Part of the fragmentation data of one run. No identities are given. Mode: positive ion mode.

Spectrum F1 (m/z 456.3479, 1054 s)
440.191 14
422.261 11
378.320 13
360.309 10
359.292 36
343.286 11
342.285 23
341.281 100
150.127 9
119.076 10

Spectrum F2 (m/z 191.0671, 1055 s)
161.070 37
145.070 37
143.058 53
142.055 40
117.055 43
116.046 100
107.079 41
102.037 59
91.045 49
89.034 54

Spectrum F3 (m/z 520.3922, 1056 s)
520.387 100
409.187 3
387.217 2
355.254 3
344.067 2
297.158 2
288.082 14
278.233 2
270.073 5
109.103 2

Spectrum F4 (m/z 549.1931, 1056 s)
549.194 100
547.240 4
534.168 3
419.294 2
409.191 3
402.114 2
394.135 2
334.142 2
268.015 2
256.306 3

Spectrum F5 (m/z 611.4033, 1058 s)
593.414 58
498.311 67
453.226 45
399.279 45
381.229 100
353.236 52
344.247 42
329.148 38
321.174 59
268.150 38

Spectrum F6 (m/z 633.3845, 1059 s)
633.381 100
631.198 11
615.433 7
459.269 5
421.213 10
392.124 5
361.199 5
351.189 5
308.140 8
107.964 7

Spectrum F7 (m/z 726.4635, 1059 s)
726.465 100
724.445 18
723.438 33
441.330 5
412.320 13
398.322 5
397.330 21
396.329 52
392.280 6
95.085 4

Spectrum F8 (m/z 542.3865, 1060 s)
540.382 100
525.344 57
487.364 56
471.379 42
468.352 43
403.151 41
327.145 38
292.050 51
122.070 39
117.075 46

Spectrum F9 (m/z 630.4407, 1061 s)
630.433 50
612.414 40
611.399 100
594.385 35
593.377 40
498.321 43
381.244 31
367.220 36
341.208 24
110.095 22

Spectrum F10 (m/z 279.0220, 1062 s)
261.002 80
245.975 31
143.002 31
132.077 42
130.994 37
111.027 29
109.011 100
104.051 39
102.973 29
98.063 32

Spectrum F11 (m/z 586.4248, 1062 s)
571.398 99
568.352 100
553.345 79
502.151 91
497.358 79
448.178 85
392.279 75
378.087 76
355.234 96
285.027 76

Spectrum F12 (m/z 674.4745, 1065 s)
672.455 100
657.419 81
557.148 71
425.269 72
407.238 63
376.095 60
361.351 63
356.193 59
320.161 68
93.068 60

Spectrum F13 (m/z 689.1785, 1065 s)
689.187 100
687.431 14
657.266 9
561.414 8
422.119 9
391.200 8
363.242 8
312.136 8
292.225 7
142.015 7

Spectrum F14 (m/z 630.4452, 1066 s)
630.441 100
628.414 23
615.231 24
612.388 26
611.423 27
610.361 23
593.381 39
362.077 21
359.207 33
293.225 25

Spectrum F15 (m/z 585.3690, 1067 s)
585.374 100
583.404 12
555.358 10
548.276 9
438.297 9
391.275 8
390.264 9
389.273 39
378.273 14
328.148 8

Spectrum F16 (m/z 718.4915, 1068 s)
718.499 100
701.464 12
403.091 17
392.287 12
390.258 12
389.262 18
371.243 10
335.223 14
331.159 11
300.146 11

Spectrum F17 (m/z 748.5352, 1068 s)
748.541 100
732.524 43
731.500 68
533.170 26
423.294 37
389.267 44
380.111 23
365.236 22
307.208 50
305.241 31

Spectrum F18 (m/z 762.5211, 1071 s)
762.519 100
759.446 11
513.314 15
485.191 12
395.269 10
389.278 10
375.208 13
373.202 15
373.090 9
302.274 11

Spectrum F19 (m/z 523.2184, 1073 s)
523.219 100
521.381 4
521.196 3
520.386 6
506.194 4
505.242 3
488.194 4
473.159 2
298.123 3
263.114 3

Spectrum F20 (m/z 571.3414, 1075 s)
571.337 100
569.359 5
553.351 8
538.315 5
465.309 4
409.293 4
393.252 5
390.281 8
144.042 6
97.081 6

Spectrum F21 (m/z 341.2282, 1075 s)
339.161 95
324.189 72
305.087 83
303.276 72
283.169 71
279.077 81
113.108 83
107.049 69
105.068 100
95.085 69

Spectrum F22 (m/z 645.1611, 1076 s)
645.159 100
643.470 14
643.234 8
642.458 27
397.151 6
354.212 9
331.180 6
326.148 6
135.068 7
127.105 6

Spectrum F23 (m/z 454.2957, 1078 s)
454.299 32
423.268 21
422.268 100
394.263 9
379.260 7
340.224 5
119.080 7

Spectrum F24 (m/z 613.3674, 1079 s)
613.365 100
611.377 9
598.342 16
481.378 4
439.282 6
392.297 9
380.276 4
378.286 4
317.111 6
109.080 4

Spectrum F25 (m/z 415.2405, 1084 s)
413.215 80
385.116 57
381.249 74
369.203 75
353.137 57
338.899 60
302.157 69
297.146 100
281.103 58
279.183 58

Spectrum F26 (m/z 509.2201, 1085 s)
448.230 20
414.223 21
383.173 21
327.170 18
323.260 100
319.155 19
288.103 20
270.021 21
130.044 17
108.043 18

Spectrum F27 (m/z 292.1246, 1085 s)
279.063 43
266.130 33
149.053 39
136.050 33
127.011 41
126.017 33
125.025 53
118.017 32
106.071 43
91.055 100

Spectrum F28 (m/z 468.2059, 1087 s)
468.208 100
466.275 4
431.289 4
415.285 3
412.135 4
397.489 3
328.107 4
322.155 6
321.045 3
105.063 4

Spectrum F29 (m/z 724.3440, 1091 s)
722.455 25
721.436 27
621.286 46
535.244 45
517.214 57
431.192 75
391.255 26
363.159 29
345.153 100
327.135 24

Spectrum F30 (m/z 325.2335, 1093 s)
325.231 100
311.054 19
309.270 17
308.323 19
294.045 18
293.127 17
280.128 18
264.033 13
118.062 16
115.064 25

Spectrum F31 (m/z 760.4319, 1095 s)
420.303 38
419.300 100
418.298 6
417.286 10
409.193 5
401.283 13
364.174 4
317.138 6
109.028 5

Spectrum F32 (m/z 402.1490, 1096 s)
369.198 23
356.144 61
351.207 100
343.189 21
337.171 48
327.167 18
281.151 31
269.091 21
263.138 54
255.094 18

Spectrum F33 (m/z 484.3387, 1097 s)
482.383 19
482.249 46
408.165 15
369.202 12
334.085 14
331.158 12
290.111 13
288.128 13
264.084 15
101.056 100

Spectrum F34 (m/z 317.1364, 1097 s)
317.134 100
300.088 3
286.106 2
264.094 2
261.083 2
161.061 2
153.005 2
113.101 2
107.058 5
106.088 3

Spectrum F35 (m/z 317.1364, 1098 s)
317.135 100
315.192 5
296.293 3
273.195 4
261.051 5
256.225 3
159.061 5
106.083 4
94.984 3
93.008 3

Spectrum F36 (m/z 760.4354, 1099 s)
420.305 29
419.300 100
401.291 11
109.102 5
109.028 10

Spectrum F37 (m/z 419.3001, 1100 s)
417.255 64
401.284 59
390.174 59
385.223 67
383.240 71
344.138 79
302.106 88
109.022 100
106.035 63
95.075 62

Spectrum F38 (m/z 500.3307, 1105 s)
498.247 7
482.282 7
481.324 7
423.290 7
405.269 17
367.183 24
351.199 8
309.136 9
110.057 100
105.068 7

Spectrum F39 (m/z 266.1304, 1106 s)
263.766 21
253.016 67
252.001 56
123.840 31
121.100 100
106.069 89
103.052 85
45.063 35

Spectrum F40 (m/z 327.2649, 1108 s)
327.266 9
310.254 9
309.255 37
291.244 5
129.101 18
98.981 100

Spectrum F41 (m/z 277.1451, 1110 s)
249.070 19
165.088 17
151.026 15
149.026 99
129.072 18
122.037 35
121.034 100
115.045 16
107.054 16
93.052 18

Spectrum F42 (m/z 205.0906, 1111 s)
149.014 28
147.956 18
135.076 37
133.080 40
106.094 31
105.070 100
103.053 42
102.043 32
93.040 38
92.045 38

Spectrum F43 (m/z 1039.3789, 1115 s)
533.186 15
532.188 34
531.184 100
516.158 6

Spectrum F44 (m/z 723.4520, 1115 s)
723.447 100
693.486 5
692.504 6
477.243 4
431.162 4
395.313 10
395.168 7
394.308 43
349.245 8
337.231 7

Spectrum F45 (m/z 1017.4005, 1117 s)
531.188 6
511.204 19
510.207 45
509.205 100

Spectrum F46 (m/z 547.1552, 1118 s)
547.158 100
545.359 26
545.223 19
531.246 15
529.237 16
515.214 21
513.221 25
312.238 16
305.165 23
111.077 15

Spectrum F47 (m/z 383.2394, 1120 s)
383.245 15
381.332 100
380.328 15
340.252 16
339.249 33
321.246 4
98.094 4

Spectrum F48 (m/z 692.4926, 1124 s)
692.497 100
690.191 2
558.256 2
436.242 6
393.199 2
392.232 3
380.227 4
327.215 3
305.217 4
266.155 3

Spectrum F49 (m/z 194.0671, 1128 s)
179.033 15
150.039 69
136.022 40
134.055 17
123.028 77
119.053 15
118.072 18
109.009 100
92.046 15
91.050 36

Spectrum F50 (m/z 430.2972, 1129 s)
430.292 100
383.189 10
356.280 16
355.261 92
338.258 14
337.249 40
326.302 13
131.080 12
109.067 33
97.059 32

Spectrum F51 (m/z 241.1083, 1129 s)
184.063 36
170.085 36
169.072 70
156.066 100
155.070 71
129.065 34
128.046 60
102.044 61
93.059 35
91.048 40

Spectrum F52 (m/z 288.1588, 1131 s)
160.074 58
155.063 27
132.075 61
128.061 37
127.110 29
117.069 100
115.053 88
105.067 31
104.044 38
91.050 47

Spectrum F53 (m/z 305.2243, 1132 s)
288.216 20
287.215 100
109.100 9
92.055 6
91.051 58

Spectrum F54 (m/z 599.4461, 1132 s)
597.318 80
580.410 68
563.267 69
451.319 65
449.119 65
430.241 73
362.259 100
298.234 77
287.108 68
141.017 65

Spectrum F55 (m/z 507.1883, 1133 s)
505.224 35
504.269 32
504.159 29
475.148 100
461.238 27
448.288 27
444.214 33
383.166 42
119.091 36
107.078 40

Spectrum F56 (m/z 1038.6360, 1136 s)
1038.620 100
557.306 10
470.284 10
468.306 11
413.260 10
400.273 13
399.245 9
381.237 11
371.207 18
310.180 11

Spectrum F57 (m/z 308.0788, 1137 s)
308.076 100
294.055 21
293.049 43
292.045 8
288.217 3
276.054 3
265.055 7
264.046 8
130.055 2
109.008 2

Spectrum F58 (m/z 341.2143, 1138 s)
339.081 57
324.228 65
309.183 97
133.057 71
123.088 60
121.030 59
119.087 72
107.088 88
105.070 100
97.095 62

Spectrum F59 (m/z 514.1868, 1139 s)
514.190 100
512.373 11
498.164 4
394.131 13
352.110 5
333.141 4
263.077 5
121.067 8
103.055 9
91.052 9

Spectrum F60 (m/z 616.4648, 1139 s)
616.463 100
600.421 18
599.433 66
425.299 7
407.296 13
367.268 19
349.256 16
309.237 14
291.215 37
117.094 28

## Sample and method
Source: Bacteria (unidentified marine isolate)
Instrument: micrOTOF-Q II
Preparation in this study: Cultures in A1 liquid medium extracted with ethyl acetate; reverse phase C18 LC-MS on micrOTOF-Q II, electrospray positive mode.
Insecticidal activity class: C
Extract: ethyl acetate
Method: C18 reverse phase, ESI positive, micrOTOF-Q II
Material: bacterial culture extract
Medium: A1 liquid medium
Data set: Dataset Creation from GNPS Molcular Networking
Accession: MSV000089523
